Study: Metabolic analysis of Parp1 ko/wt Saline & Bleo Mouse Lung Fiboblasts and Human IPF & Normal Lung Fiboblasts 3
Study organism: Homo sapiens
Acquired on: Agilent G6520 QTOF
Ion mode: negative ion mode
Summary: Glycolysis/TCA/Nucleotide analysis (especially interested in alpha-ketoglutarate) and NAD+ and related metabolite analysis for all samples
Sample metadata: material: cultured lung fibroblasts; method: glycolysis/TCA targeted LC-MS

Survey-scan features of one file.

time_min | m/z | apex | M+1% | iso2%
17.37 | 316.972 | 8.8e2 | - | -
17.37 | 1177.239 | 4.9e2 | - | -
17.38 | 270.964 | 1.0e3 | - | -
17.38 | 367.010 | 8.9e2 | - | -
17.38 | 230.015 | 8.3e2 | - | -
17.38 | 223.022 | 7.6e2 | - | -
17.38 | 336.998 | 6.8e2 | - | -
17.40 | 284.266 | 1.1e3 | - | -
17.40 | 555.081 | 9.2e2 | - | -
17.40 | 698.122 | 8.1e2 | - | -
17.40 | 489.035 | 7.4e2 | - | -
17.40 | 310.991 | 7.3e2 | - | -
17.40 | 414.975 | 6.3e2 | - | -
17.40 | 549.063 | 6.0e2 | - | -
17.40 | 693.970 | 5.9e2 | - | -
17.40 | 422.981 | 5.1e2 | - | -
17.42 | 290.033 | 1.1e3 | - | -
17.42 | 176.044 | 9.4e2 | - | -
17.42 | 519.047 | 8.8e2 | - | -
17.42 | 426.882 | 6.6e2 | - | -
17.43 | 143.107 | 9.8e2 | - | -
17.43 | 267.042 | 6.8e2 | - | -
17.43 | 346.994 | 5.7e2 | - | -
17.43 | 117.014 | 5.2e2 | - | -
17.43 | 433.289 | 5.2e2 | - | -
17.45 | 316.977 | 8.5e2 | - | -
17.47 | 198.999 | 1.1e3 | - | -
17.47 | 253.911 | 7.0e2 | - | -
17.48 | 129.090 | 6.8e2 | - | -
17.48 | 426.876 | 5.5e2 | - | -
17.50 | 255.089 | 6.8e2 | - | -
17.50 | 528.052 | 5.1e2 | - | -
17.50 | 263.050 | 4.7e2 | - | -
17.52 | 192.961 | 7.9e2 | - | -
17.52 | 728.998 | 6.6e2 | - | -
17.52 | 1007.976 | 4.9e2 | - | -
17.53 | 290.950 | 7.4e2 | - | -
17.55 | 807.121 | 1.1e3 | - | -
17.55 | 198.993 | 7.1e2 | - | -
17.55 | 365.927 | 6.1e2 | - | -
17.57 | 787.155 | 7.2e2 | - | -
17.57 | 455.091 | 5.2e2 | - | -
17.57 | 174.987 | 5.1e2 | - | -
17.57 | 1034.989 | 5.1e2 | - | -
17.58 | 782.129 | 8.6e2 | 47 | -
17.58 | 270.942 | 7.2e2 | - | -
17.60 | 959.975 | 1.0e3 | - | -
17.60 | 384.970 | 9.3e2 | - | -
17.60 | 236.985 | 7.6e2 | - | -
17.60 | 529.060 | 6.3e2 | - | -
17.62 | 331.553 | 1.0e3 | - | -
17.62 | 241.216 | 8.5e2 | - | -
17.62 | 200.985 | 6.3e2 | - | -
17.63 | 314.957 | 5.6e2 | - | -
17.63 | 311.169 | 5.2e2 | - | -
17.67 | 134.046 | 7.2e2 | - | -
17.67 | 130.087 | 7.0e2 | - | -
17.67 | 209.931 | 6.3e2 | - | -
17.67 | 983.286 | 4.8e2 | - | -
17.68 | 470.255 | 5.5e2 | - | -
17.70 | 281.245 | 8.2e2 | - | -
17.70 | 306.077 | 5.3e2 | - | -
17.71 | 199.169 | 5.1e2 | - | -
17.75 | 939.994 | 4.6e2 | - | -
17.76 | 143.106 | 7.9e2 | - | -
17.76 | 287.914 | 7.7e2 | - | -
17.78 | 489.281 | 5.5e2 | - | -
17.78 | 227.202 | 5.3e2 | - | -
17.80 | 173.956 | 1.1e3 | - | -
17.80 | 489.273 | 5.2e2 | - | -
17.80 | 116.072 | 4.9e2 | - | -
17.80 | 176.983 | 4.8e2 | - | -
17.81 | 211.930 | 5.4e2 | - | -
17.81 | 299.007 | 4.6e2 | - | -
17.83 | 285.101 | 1.1e3 | - | -
17.85 | 332.914 | 5.6e2 | - | -
17.86 | 255.822 | 5.7e2 | - | -
17.86 | 269.245 | 4.9e2 | - | -
17.86 | 212.928 | 4.9e2 | - | -
17.88 | 227.198 | 5.9e2 | - | -
17.88 | 488.285 | 5.1e2 | - | -
17.90 | 292.891 | 7.9e2 | - | -
17.90 | 396.862 | 7.2e2 | - | -
17.90 | 314.905 | 7.2e2 | - | -
17.90 | 366.888 | 5.2e2 | - | -
17.91 | 364.886 | 8.3e2 | - | -
17.91 | 257.923 | 7.4e2 | - | -
17.95 | 276.930 | 6.1e2 | - | -
17.95 | 693.978 | 5.2e2 | - | -
17.95 | 152.937 | 4.6e2 | - | -
17.96 | 287.910 | 8.8e2 | - | -
17.96 | 635.354 | 6.0e2 | - | -
17.96 | 192.956 | 5.9e2 | - | -
17.96 | 969.006 | 5.1e2 | - | -
17.98 | 143.106 | 1.1e3 | - | -
17.98 | 305.025 | 7.0e2 | - | -
17.98 | 229.011 | 6.9e2 | - | -
17.98 | 208.071 | 5.9e2 | - | -
17.98 | 279.231 | 4.6e2 | - | -
18.00 | 130.086 | 6.1e2 | - | -
